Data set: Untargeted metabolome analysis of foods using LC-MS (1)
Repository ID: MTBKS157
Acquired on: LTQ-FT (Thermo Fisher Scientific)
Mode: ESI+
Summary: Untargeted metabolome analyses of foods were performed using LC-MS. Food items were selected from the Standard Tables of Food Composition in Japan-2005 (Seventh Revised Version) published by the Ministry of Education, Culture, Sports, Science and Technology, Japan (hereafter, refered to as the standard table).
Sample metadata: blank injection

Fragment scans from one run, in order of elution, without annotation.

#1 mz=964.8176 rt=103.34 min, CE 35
653.3504=97
680.5925=100
711.2832=45
804.6470=81
821.3716=30
832.3550=36
854.5792=14
946.6890=36
948.8593=88

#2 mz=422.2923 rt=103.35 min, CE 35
195.0762=31
265.2431=39
279.1536=20
337.2560=75
355.2142=73
357.1096=22
372.9209=63
390.2943=18
391.2171=100
404.2782=72

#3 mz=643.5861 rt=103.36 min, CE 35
331.3589=29
373.0770=31
541.5069=32
577.4896=41
595.2308=52
599.5166=30
603.5594=21
609.3182=27
626.6089=31
627.2446=100

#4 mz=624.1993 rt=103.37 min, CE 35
355.1260=16
357.1364=17
373.2435=65
374.2993=100
391.1596=20
391.9019=33
576.4827=17
594.7029=27
607.3732=12
608.4960=14

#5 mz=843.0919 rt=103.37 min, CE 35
355.3547=45
443.3693=42
611.6279=58
642.9156=59
713.6346=52
757.8312=43
776.2214=82
787.6478=63
793.4323=100
824.5903=62

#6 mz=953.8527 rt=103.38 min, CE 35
341.3560=34
545.3564=36
768.0035=43
894.7177=100
911.9800=58
918.2496=24
919.4449=37
923.6911=21
937.2878=28
938.8208=89

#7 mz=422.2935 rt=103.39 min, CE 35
194.9982=21
265.2465=27
337.3024=53
355.3332=31
372.8070=48
373.4365=18
377.1978=19
378.4338=17
391.2392=100
404.3366=25

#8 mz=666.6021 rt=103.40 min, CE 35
311.3127=61
385.8491=72
387.8903=77
389.7448=98
536.1122=100
607.6817=45
635.7891=59
636.4092=89
648.5104=72
649.5861=100

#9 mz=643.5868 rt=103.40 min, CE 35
281.0367=37
290.2816=46
338.9922=22
507.2487=26
559.3951=24
577.6008=69
595.3693=100
613.2657=30
616.7812=23
626.3598=57

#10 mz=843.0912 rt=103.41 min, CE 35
447.1533=59
501.4861=55
559.6598=49
588.1512=41
733.0602=41
771.4059=54
777.2966=100
804.3300=62
824.1757=35
833.1449=47

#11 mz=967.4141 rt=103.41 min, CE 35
475.5444=28
619.2002=29
623.2873=34
702.3520=37
786.5412=32
907.0441=64
910.0865=50
925.9586=36
948.6318=58
949.6132=100

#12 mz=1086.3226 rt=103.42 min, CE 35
355.2737=85
709.4539=54
793.5905=45
805.7034=32
820.5503=45
850.4818=40
966.6863=74
983.8577=30
1039.3804=100
1070.4856=83

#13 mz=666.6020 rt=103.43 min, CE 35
285.2676=23
315.1271=16
457.3329=13
459.5551=26
485.3081=13
499.3823=24
585.6965=14
632.9117=17
648.5015=20
649.5180=100

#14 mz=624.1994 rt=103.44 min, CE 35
355.0447=49
368.8348=36
513.7017=35
542.4561=55
549.1550=33
552.7317=53
553.4800=100
561.9766=36
575.6464=48
605.1497=32

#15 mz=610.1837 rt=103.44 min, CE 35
221.0798=3
266.9865=15
268.0430=6
281.0397=7
355.0602=100
356.0510=41
370.9142=5
372.1223=4
416.0232=3
592.4393=6

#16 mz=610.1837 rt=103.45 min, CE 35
268.0728=11
285.1165=8
355.1405=90
356.2236=75
357.0969=100
371.0738=8
372.1962=11
563.0612=10
593.4334=10
594.9013=37

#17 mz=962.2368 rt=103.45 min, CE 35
505.6716=53
535.2009=30
559.5684=72
605.4126=100
697.3637=35
761.3253=32
890.7123=24
894.8028=33
926.1240=38
927.9433=56

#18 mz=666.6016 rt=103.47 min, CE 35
311.3054=65
389.3648=59
449.0784=61
582.6827=47
583.4068=56
597.6280=78
626.9312=48
631.6813=52
649.0440=100
649.9993=95

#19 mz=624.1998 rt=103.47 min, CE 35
239.1440=33
314.1776=64
330.3577=32
333.2053=33
402.8852=65
431.6982=30
491.4978=38
559.1829=61
575.6819=82
605.8224=100

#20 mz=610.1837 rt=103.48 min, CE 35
220.9411=4
267.0067=10
268.0999=8
281.0901=8
355.0298=100
356.1589=42
371.0944=9
561.4161=4
577.9617=4
592.5807=8

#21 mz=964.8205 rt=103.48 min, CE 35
597.7468=27
687.3807=35
691.5143=27
720.3757=35
740.9839=32
755.5969=36
821.1983=100
918.6748=27
926.8205=39
946.1431=36

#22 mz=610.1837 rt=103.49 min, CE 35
267.0736=16
268.0352=16
281.0835=21
355.0414=98
356.0743=100
357.1124=85
371.6627=10
567.3295=8
593.4503=9
594.7894=17

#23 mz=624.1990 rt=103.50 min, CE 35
355.2316=98
419.2429=48
425.1845=40
451.6541=46
550.5195=61
563.7656=41
574.5598=47
575.4492=100
605.5296=58
606.4446=65

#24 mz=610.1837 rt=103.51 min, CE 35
267.0806=12
281.1628=7
355.0822=100
356.1599=34
370.9918=10
415.2825=4
561.3864=3
576.9337=3
579.5668=5
592.5084=5

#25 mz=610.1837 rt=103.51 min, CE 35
267.0036=12
268.0246=13
280.9556=11
355.1417=84
356.1446=100
357.0613=87
563.3568=8
581.3215=11
593.3901=19
595.1537=25

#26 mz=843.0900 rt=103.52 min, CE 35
428.1984=38
520.2241=73
600.3431=68
621.2828=32
661.6899=36
677.6043=48
775.7050=100
792.7145=44
807.0402=35
824.8777=54

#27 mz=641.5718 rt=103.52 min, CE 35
274.3221=23
391.4353=25
524.5315=34
561.3111=25
574.2114=24
592.9212=30
605.2497=24
610.0062=53
623.4592=100
624.6157=62

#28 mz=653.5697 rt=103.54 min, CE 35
383.2339=86
389.3857=95
393.3237=43
403.4053=57
439.3580=39
530.2093=34
551.9127=43
604.3456=63
622.7230=51
635.9637=100

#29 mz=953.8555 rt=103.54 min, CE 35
671.4470=37
685.6684=20
700.5548=36
804.6022=20
814.1608=20
883.0424=25
893.5920=53
899.3828=34
936.3096=100
937.8045=42

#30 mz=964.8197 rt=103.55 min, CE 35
384.4877=100
677.7198=35
869.1794=70

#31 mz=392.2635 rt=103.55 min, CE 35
167.8928=22
228.9803=26
261.0417=34
288.3474=44
302.8691=100
325.3109=46
329.2445=29
336.2698=43
342.9731=83
361.1469=36

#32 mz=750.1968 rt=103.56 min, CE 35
399.4307=50
457.5326=41
479.4572=42
577.7328=57
647.0438=75
664.6480=51
682.1750=44
700.1178=100
706.0161=50
731.6494=90

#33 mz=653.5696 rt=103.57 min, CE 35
205.0271=12
228.9771=23
355.0795=11
373.0800=11
383.3486=96
389.1601=15
401.0077=19
407.0414=16
604.3643=43
635.7261=100

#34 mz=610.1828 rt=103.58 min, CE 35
221.1634=5
267.0158=10
281.1523=8
355.0920=100
371.1278=3
488.9271=3
576.9444=6
591.4780=14
592.7050=7
593.4523=3

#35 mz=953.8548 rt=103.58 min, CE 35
293.0298=28
491.0880=37
574.2426=30
608.7414=33
743.3780=27
747.6536=33
873.3165=26
878.8924=44
893.8610=45
936.3918=100

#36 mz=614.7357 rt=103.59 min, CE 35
207.0777=10
269.0138=9
357.0387=40
433.4004=11
539.3898=15
547.3037=21
565.2392=35
583.1392=22
596.4893=19
597.4464=100

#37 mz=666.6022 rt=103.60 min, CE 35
308.0687=54
339.3829=49
581.3132=60
600.5204=58
610.6257=64
617.4626=100
621.3668=48
634.9799=54
648.5654=77
649.7979=48

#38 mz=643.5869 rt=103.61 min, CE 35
193.0504=26
252.9933=29
345.3318=26
371.0927=71
573.6949=29
594.0173=35
594.7347=31
612.3764=25
625.4931=100
626.3318=34

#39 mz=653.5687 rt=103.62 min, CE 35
265.3325=54
381.2175=18
383.2208=100
401.2114=34
401.9398=19
413.5089=24
557.3435=42
625.0161=31
635.7328=64
636.8863=27

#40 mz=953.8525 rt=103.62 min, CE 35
658.6826=17
681.2809=17
712.7237=30
826.6733=32
832.4265=26
871.5235=16
884.7722=18
917.3364=33
936.0483=100
937.9590=57

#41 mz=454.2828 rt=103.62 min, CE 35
189.0618=21
353.2648=24
363.8775=18
387.1150=49
401.3191=17
405.4713=16
422.3040=23
423.3954=35
436.0690=100
437.0894=15

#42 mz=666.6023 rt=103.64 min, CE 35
459.0939=23
484.4478=31
547.1584=27
577.0667=30
599.5848=35
617.5123=100
623.4872=23
635.3428=61
648.5845=64
649.6212=27

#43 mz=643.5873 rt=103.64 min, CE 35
421.3735=64
572.9667=86
576.2762=80
577.7440=92
580.8087=100
581.4891=90
583.1364=89
607.2486=98
615.5682=71
626.1174=69

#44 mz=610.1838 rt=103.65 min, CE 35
221.2487=3
267.0669=20
281.0277=7
285.1020=3
355.1550=100
371.0678=6
488.8214=3
573.3087=2
591.3906=20
592.5978=11

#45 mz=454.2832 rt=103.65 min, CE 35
133.0496=15
370.4429=12
387.0893=17
393.9981=16
405.1972=25
418.2759=18
422.3874=36
423.4004=52
435.4352=38
436.2182=100

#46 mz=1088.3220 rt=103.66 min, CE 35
429.0893=32
471.0632=22
474.6581=100
666.7891=25
911.6647=54
979.2939=34
987.7656=55
1051.9800=46
1052.8672=40
1069.4590=57

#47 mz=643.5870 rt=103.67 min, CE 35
429.9443=15
492.3687=33
518.4462=27
549.2303=25
576.1462=24
581.2478=16
594.3417=100
612.2025=25
625.6021=85
626.5337=37

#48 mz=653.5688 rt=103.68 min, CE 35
334.2609=47
354.8347=29
372.1439=37
383.2974=100
384.2938=60
591.7079=28
605.4378=44
623.2537=55
636.6682=81
637.5296=47

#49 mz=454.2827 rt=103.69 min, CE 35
215.0497=33
235.1964=26
277.1277=43
364.0168=40
405.1944=33
409.2129=26
422.4278=100
423.2886=28
435.7249=46
436.4240=93

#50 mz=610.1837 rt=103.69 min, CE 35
221.1888=5
267.0411=14
281.0887=8
355.1402=100
371.0411=4
383.3141=4
464.5374=3
546.5325=3
591.4507=11
592.5419=5

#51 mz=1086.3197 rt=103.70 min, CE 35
327.0671=61
372.2630=27
727.9086=100
762.4267=40
912.1447=48
967.7764=51
991.7681=25
1019.6971=55
1023.7302=33
1050.7909=34

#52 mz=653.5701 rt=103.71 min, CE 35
383.2719=100
384.2487=41
389.2402=49
401.3899=31
472.7201=22
587.6274=35
605.2267=30
623.4865=45
636.4223=97
637.1399=30

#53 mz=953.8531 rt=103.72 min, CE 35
357.2107=73
372.4438=100
568.5883=42
699.4791=69
823.5792=53
832.8795=100
869.5286=65
873.6405=77
933.6228=82
938.8665=89

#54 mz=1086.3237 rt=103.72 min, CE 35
473.7355=25
502.5950=20
664.3084=33
667.8204=22
842.9208=39
870.1772=18
1039.0811=17
1041.3394=24
1069.7808=100
1071.9927=45

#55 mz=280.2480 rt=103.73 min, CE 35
172.9009=2
249.0026=100
262.3047=1
265.0187=2

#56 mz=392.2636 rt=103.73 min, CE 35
186.9210=22
203.0876=28
278.8817=30
289.1904=43
325.1682=40
342.7112=40
343.3489=65
347.0108=28
360.7967=100
374.3858=93

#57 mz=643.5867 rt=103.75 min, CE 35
211.0316=26
371.1823=19
447.2432=20
504.0209=25
507.0793=22
577.2953=28
581.3867=34
595.3542=100
616.3583=19
627.2894=52

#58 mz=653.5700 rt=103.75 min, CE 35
190.7866=45
373.1782=53
383.1255=80
384.1639=100
401.2087=54
587.3207=55
591.5787=42
605.3780=70
623.5185=60
636.4374=65

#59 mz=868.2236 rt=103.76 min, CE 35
370.8447=22
431.0588=50
563.2722=56
578.8947=100
637.0415=43
667.6932=24
704.2032=27
710.8238=23
784.7810=36
801.0894=36

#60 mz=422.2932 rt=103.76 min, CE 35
172.8911=26
195.1662=27
265.1937=36
337.2976=100
355.3026=40
357.1935=29
373.0056=57
391.1207=57
404.2935=51
405.4661=23

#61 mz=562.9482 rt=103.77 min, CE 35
231.0948=16
391.4256=15
438.4363=19
490.1016=16
495.0998=54
513.2262=100
531.1172=59
531.8483=32
544.2856=52
545.4078=45

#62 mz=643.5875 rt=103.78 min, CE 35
206.9750=34
325.2409=53
393.2277=37
475.6805=41
481.1615=100
536.2531=39
558.7971=64
608.8794=33
612.5846=54
627.0996=44

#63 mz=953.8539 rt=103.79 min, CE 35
260.7852=41
627.3152=43
654.3038=70
658.7778=49
709.2769=100
733.7502=57
789.6503=42
867.6998=44
887.5815=40
937.3474=52

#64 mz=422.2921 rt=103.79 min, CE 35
243.2274=23
263.1457=18
265.2180=30
313.1031=31
337.3167=56
355.3152=59
377.1297=17
391.0719=100
403.8072=37
404.4638=18

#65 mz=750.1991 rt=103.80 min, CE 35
287.2549=35
508.5120=27
533.3979=47
593.3525=35
664.7175=33
691.7319=40
700.2255=43
703.5986=27
731.5186=100
732.4507=58

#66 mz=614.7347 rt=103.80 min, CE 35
314.6800=14
353.1545=15
358.9746=15
463.7814=17
473.3104=13
537.5139=15
547.1676=30
565.2271=100
582.9848=14
597.0889=89

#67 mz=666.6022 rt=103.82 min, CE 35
337.2384=20
417.7303=18
547.7901=23
554.2904=21
563.3950=20
589.5945=20
607.5618=17
635.4742=19
649.5700=100
650.8256=20

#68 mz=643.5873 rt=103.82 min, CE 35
315.2292=25
357.1774=57
372.3125=17
433.0690=19
540.1978=33
577.2331=25
599.4905=24
613.5040=27
626.6183=100
627.4343=43

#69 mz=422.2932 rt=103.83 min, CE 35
183.1968=27
195.1336=29
265.3017=45
268.8877=19
337.2241=98
355.2813=49
373.0600=53
391.1967=100
403.1308=19
404.1290=74

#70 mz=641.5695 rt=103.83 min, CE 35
308.9407=52
311.1000=33
371.0394=56
391.2682=99
574.5226=94
585.5955=38
592.3771=66
609.5735=32
623.2772=100
624.4044=68

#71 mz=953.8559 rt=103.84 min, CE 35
272.3212=23
340.0878=62
473.5353=93
766.1160=100
833.2781=95
835.9177=30
853.1170=33
870.9014=24
886.3126=25
905.4420=30

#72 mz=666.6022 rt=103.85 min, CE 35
337.0632=38
454.4297=42
493.3663=39
559.4422=62
581.5870=39
621.2816=49
636.2668=93
640.7560=49
648.9476=74
649.7977=100

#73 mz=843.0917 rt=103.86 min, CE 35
621.3918=46
675.3675=60
713.2527=53
714.2615=93
724.6346=44
762.5965=49
772.1508=83
793.4218=64
824.6972=100
825.7107=42

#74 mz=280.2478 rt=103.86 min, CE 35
173.0126=1
222.2191=1
249.1411=100
262.9213=2

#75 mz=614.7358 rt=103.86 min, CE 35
230.7622=30
376.8683=35
521.0189=30
525.2634=34
533.3732=47
546.7002=45
565.3430=53
568.6542=32
597.0291=35
597.6502=100

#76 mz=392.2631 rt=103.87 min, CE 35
144.8305=72
175.0552=20
237.1705=14
288.9293=51
325.2817=38
336.3825=15
343.1018=100
357.0808=15
361.2129=40
374.2218=66

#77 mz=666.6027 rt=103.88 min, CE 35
414.9231=14
428.1121=9
461.2085=11
600.0422=10
604.3928=9
605.7015=9
618.1312=37
632.0156=20
635.8414=20
649.6811=100

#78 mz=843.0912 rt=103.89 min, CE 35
392.1628=61
463.3615=44
548.0657=39
551.2070=47
673.9647=42
712.8768=35
779.4970=43
796.3950=49
811.5413=36
824.5511=100

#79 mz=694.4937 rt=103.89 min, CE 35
345.3759=1
602.0993=1
607.4055=9
613.7180=2
626.1397=1
631.1397=2
645.4040=4
663.4141=100
675.6640=1
676.6838=3

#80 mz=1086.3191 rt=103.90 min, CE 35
355.2339=37
428.8775=34
591.0317=36
983.6873=51
997.9703=100
1026.9387=70
1042.1658=51
1051.0122=81
1067.7891=33
1068.4014=40

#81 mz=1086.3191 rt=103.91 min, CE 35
355.3249=32
371.0993=21
533.3826=32
549.4286=25
632.0998=24
980.0771=48
1001.4598=97
1012.8740=26
1050.9768=100
1069.0991=23

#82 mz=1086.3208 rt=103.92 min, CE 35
355.2373=41
502.9799=100
543.6494=55
789.1923=19
939.9067=28
984.1594=26
1037.9004=14
1068.6306=92

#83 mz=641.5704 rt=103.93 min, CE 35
325.3401=22
435.5058=47
494.3837=23
545.3497=35
591.6236=36
592.4812=80
599.3790=33
605.4748=55
610.5955=100
624.4958=97

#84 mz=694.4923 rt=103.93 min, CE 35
529.2730=1
593.2183=1
607.7675=3
627.5957=2
647.8310=1
663.4479=100
675.6465=1
676.6506=1

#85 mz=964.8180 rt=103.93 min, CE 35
366.0577=40
491.6958=72
499.0294=32
642.5391=100
661.3019=79
755.7166=83
848.8621=68
879.8243=78
916.0926=42
921.9369=40

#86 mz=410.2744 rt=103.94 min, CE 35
142.9771=13
148.8217=12
229.0934=14
235.0115=14
268.0356=11
343.3792=11
378.3900=15
379.0076=31
392.2390=100
393.0733=19

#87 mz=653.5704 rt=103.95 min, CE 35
201.1043=19
215.1384=26
265.3176=26
369.2352=21
371.2813=37
383.2818=100
384.4537=17
568.4632=17
622.4476=48
635.5429=87

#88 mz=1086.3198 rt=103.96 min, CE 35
355.1171=32
477.3961=42
629.6943=43
712.0563=85
859.5889=34
912.8387=36
991.6827=100
1036.7667=49
1039.8633=59
1051.2286=33

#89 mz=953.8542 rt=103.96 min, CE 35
330.1880=34
699.5301=27
713.6208=57
756.7486=44
832.4995=61
857.3528=41
894.0432=32
918.9935=26
936.5761=100
938.0744=80

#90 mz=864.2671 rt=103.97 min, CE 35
281.1456=100
341.0303=35
355.0585=98
429.0609=46
444.8618=44
580.3094=36
814.8074=90
845.9769=59
847.1389=42
848.1538=36

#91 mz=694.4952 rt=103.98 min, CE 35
445.4817=2
607.2625=9
627.3780=2
634.5829=1
645.1240=4
662.7651=8
663.4506=100
670.1653=1
675.5740=3
676.7161=2

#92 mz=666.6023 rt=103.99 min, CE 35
298.2153=28
348.7437=29
429.2130=42
464.8421=32
599.2860=35
609.5062=49
617.5772=100
630.5960=28
647.8093=44
648.7202=33

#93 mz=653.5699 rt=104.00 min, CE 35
201.0359=28
275.2312=17
355.1207=34
383.3740=46
401.3665=18
603.9555=17
611.0136=12
623.1647=19
635.4670=100
636.2796=12

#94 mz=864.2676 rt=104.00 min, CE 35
267.0812=35
281.2889=44
327.0891=100
341.0311=41
355.1421=73
429.1534=42
592.5236=38
796.2267=44
814.5606=51
818.3035=44

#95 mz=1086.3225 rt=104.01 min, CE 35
370.9857=24
414.9828=82
503.4578=100
550.5919=19
783.7327=17
877.7292=43
1026.4846=45
1041.7394=22
1066.8115=32
1068.3350=23

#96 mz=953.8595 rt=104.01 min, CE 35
728.5834=42
731.5519=66
825.5099=43
878.4544=52
892.6664=85
893.9089=36
934.3306=100
936.3162=96
939.6616=51
941.8284=57

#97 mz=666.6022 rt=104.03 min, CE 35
407.4691=13
505.3057=16
583.7089=13
597.4539=11
598.9160=100
617.2381=70
630.4097=13
635.3214=83
648.4993=56
649.3644=12

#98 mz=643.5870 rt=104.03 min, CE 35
232.9414=51
281.9729=43
288.1443=41
356.2393=49
371.4024=14
532.7490=46
576.5569=46
594.3760=100
625.2548=31

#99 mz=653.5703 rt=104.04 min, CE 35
303.0375=40
327.1756=34
333.2204=27
340.0107=29
383.2438=100
401.2982=27
568.8275=57
586.2050=35
604.2985=61
635.5441=100

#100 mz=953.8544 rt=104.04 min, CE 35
463.4044=34
502.9436=43
539.7294=45
680.5429=27
771.7903=46
835.8663=56
849.5930=31
894.0242=30
936.3709=100
937.8002=41
